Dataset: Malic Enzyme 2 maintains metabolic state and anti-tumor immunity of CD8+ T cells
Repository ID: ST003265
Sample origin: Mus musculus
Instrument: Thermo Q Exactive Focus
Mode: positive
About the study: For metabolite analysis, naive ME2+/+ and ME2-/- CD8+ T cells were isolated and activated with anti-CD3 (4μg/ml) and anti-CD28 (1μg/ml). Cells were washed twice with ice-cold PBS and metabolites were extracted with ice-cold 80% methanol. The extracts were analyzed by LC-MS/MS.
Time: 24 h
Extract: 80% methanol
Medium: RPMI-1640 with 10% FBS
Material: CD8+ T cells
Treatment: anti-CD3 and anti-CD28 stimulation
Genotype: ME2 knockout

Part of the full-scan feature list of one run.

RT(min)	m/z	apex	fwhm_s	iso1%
14.06	250.974	1.8e5	7	-
14.06	327.007	1.6e5	8	-
14.06	143.036	1.4e5	10	-
14.06	251.909	1.3e5	7	-
14.06	201.026	1.2e5	14	-
14.06	474.863	1.1e5	6	-
14.06	227.958	1.1e5	7	-
14.08	231.938	2.4e6	10	-
14.08	269.968	8.0e5	8	-
14.08	456.861	7.9e5	7	-
14.08	307.924	6.1e5	11	-
14.08	265.914	3.9e5	10	-
14.08	181.961	3.5e5	11	-
14.08	233.936	3.0e5	10	-
14.08	458.859	2.3e5	7	-
14.08	271.931	2.0e5	7	-
14.08	496.854	1.9e5	6	-
14.08	348.864	1.8e5	8	-
14.08	565.138	1.7e5	6	-
14.08	192.930	1.7e5	7	-
14.08	250.894	1.5e5	14	-
14.08	117.037	1.5e5	6	-
14.08	291.951	1.4e5	6	-
14.08	253.995	1.2e5	7	-
14.11	104.107	1.4e6	7	-
14.11	249.910	1.2e6	11	-
14.11	287.905	1.1e6	10	-
14.11	553.169	1.0e6	6	-
14.11	369.850	5.3e5	10	-
14.11	467.059	4.2e5	6	-
14.11	236.992	3.6e5	7	-
14.11	184.073	3.4e5	6	-
14.11	329.915	3.0e5	10	-
14.11	210.970	2.7e5	11	-
14.11	356.077	2.1e5	6	-
14.11	309.913	1.9e5	8	-
14.11	196.918	1.8e5	12	-
14.11	512.828	1.7e5	7	-
14.11	89.043	1.4e5	8	-
14.11	507.763	1.4e5	7	-
